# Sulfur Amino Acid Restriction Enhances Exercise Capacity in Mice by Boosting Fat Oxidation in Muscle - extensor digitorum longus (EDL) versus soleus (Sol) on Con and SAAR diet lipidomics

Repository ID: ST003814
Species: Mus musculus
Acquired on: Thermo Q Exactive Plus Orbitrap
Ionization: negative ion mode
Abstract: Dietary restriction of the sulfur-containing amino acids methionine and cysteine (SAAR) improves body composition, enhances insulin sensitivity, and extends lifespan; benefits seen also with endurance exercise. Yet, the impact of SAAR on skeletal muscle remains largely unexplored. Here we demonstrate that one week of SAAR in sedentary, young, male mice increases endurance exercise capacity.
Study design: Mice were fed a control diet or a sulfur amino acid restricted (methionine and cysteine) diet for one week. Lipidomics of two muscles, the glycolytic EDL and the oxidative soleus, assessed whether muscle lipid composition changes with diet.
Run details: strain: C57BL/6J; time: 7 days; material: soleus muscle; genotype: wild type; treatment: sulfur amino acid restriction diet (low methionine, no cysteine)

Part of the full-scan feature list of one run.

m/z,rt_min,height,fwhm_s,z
633.656,18.54,5.2e5,39,1
860.772,18.54,2.1e5,14,1
665.501,18.56,1.2e6,10,1
931.717,18.56,3.2e5,15,1
758.975,18.56,1.6e5,40,-
661.687,18.59,6.0e5,38,-
935.791,18.59,4.0e5,11,1
911.748,18.59,2.4e5,11,1
958.736,18.59,1.7e5,21,-
836.773,18.59,1.5e5,20,1
829.591,18.61,3.0e5,8,1
938.766,18.61,1.8e5,13,1
639.465,18.63,5.8e5,15,1
377.086,18.63,2.4e5,54,-
810.756,18.66,3.8e5,11,1
961.807,18.66,2.2e5,13,1
762.510,18.66,2.0e5,11,1
978.804,18.66,1.7e5,20,-
748.989,18.66,1.4e5,43,2
885.901,18.68,3.8e5,11,1
766.730,18.68,3.7e5,11,1
888.543,18.68,2.8e5,11,1
647.672,18.70,3.1e5,29,1
737.704,18.70,1.5e5,36,-
337.311,18.70,1.4e5,132,-
960.751,18.70,1.3e5,22,-
676.707,18.73,2.4e5,39,-
507.515,18.75,8.4e5,17,1
725.564,18.75,7.9e5,8,1
662.691,18.75,2.9e5,35,1
353.200,18.77,2.2e5,135,-
533.530,18.77,1.7e5,14,-
881.474,18.80,7.7e5,10,1
778.593,18.82,3.9e5,61,-
854.457,18.82,3.2e5,13,1
790.632,18.82,1.5e5,103,-
321.211,18.82,1.4e5,151,-
957.959,18.82,1.4e5,15,1
279.164,18.84,2.2e5,105,-
739.520,18.84,1.8e5,8,-
686.570,18.84,1.7e5,28,-
397.226,18.84,1.6e5,81,-
396.146,18.84,1.3e5,61,-
862.788,18.87,2.4e5,11,1
740.523,18.87,1.4e5,7,-
653.481,18.89,5.2e5,18,1
780.747,18.89,1.9e5,13,1
824.773,18.89,1.7e5,14,1
777.619,18.89,1.3e5,126,-
833.643,18.91,4.3e5,10,1
765.610,18.91,4.0e5,84,-
723.723,18.91,2.9e5,25,1
468.282,18.94,3.0e5,66,1
709.709,18.94,2.1e5,25,1
888.804,18.94,1.6e5,7,-
535.546,18.96,5.2e5,27,1
453.205,18.96,2.3e5,43,-
792.746,18.96,1.4e5,8,-
758.944,18.96,1.2e5,22,-
266.151,18.98,1.8e5,134,-
326.188,19.01,6.7e5,116,-
490.302,19.01,1.8e5,68,-
501.206,19.01,1.7e5,45,-
410.162,19.01,1.3e5,47,-
455.166,19.01,1.3e5,74,-
859.658,19.03,9.2e5,10,1
411.158,19.03,8.8e5,71,1
933.675,19.03,2.8e5,10,1
927.947,19.03,2.2e5,14,1
675.703,19.05,4.2e5,39,-
883.660,19.05,3.7e5,18,1
838.789,19.05,1.4e5,8,-
741.692,19.05,1.3e5,25,1
693.531,19.08,6.5e5,7,1
794.762,19.08,2.2e5,8,1
809.644,19.08,1.6e5,7,-
733.566,19.08,1.4e5,84,-
718.575,19.10,5.1e5,73,-
463.283,19.12,2.6e5,80,1
734.570,19.12,1.3e5,43,-
909.675,19.15,9.4e5,17,1
549.562,19.15,7.6e5,27,1
667.496,19.15,3.7e5,14,1
959.691,19.15,2.8e5,8,1
692.560,19.15,2.3e5,35,-
983.691,19.15,1.4e5,8,1
690.722,19.15,1.3e5,28,-
835.660,19.17,7.7e5,8,1
722.588,19.17,4.5e5,59,1
704.738,19.17,2.5e5,32,-
626.549,19.17,1.5e5,53,-
909.723,19.17,1.4e5,18,1
984.880,19.17,1.3e5,50,-
702.619,19.17,1.2e5,43,-
599.530,19.19,1.3e5,21,-
717.750,19.22,3.8e5,31,1
804.367,19.22,1.9e5,20,-
882.488,19.22,1.8e5,11,-
845.726,19.22,1.3e5,14,-
938.708,19.24,4.7e5,11,-
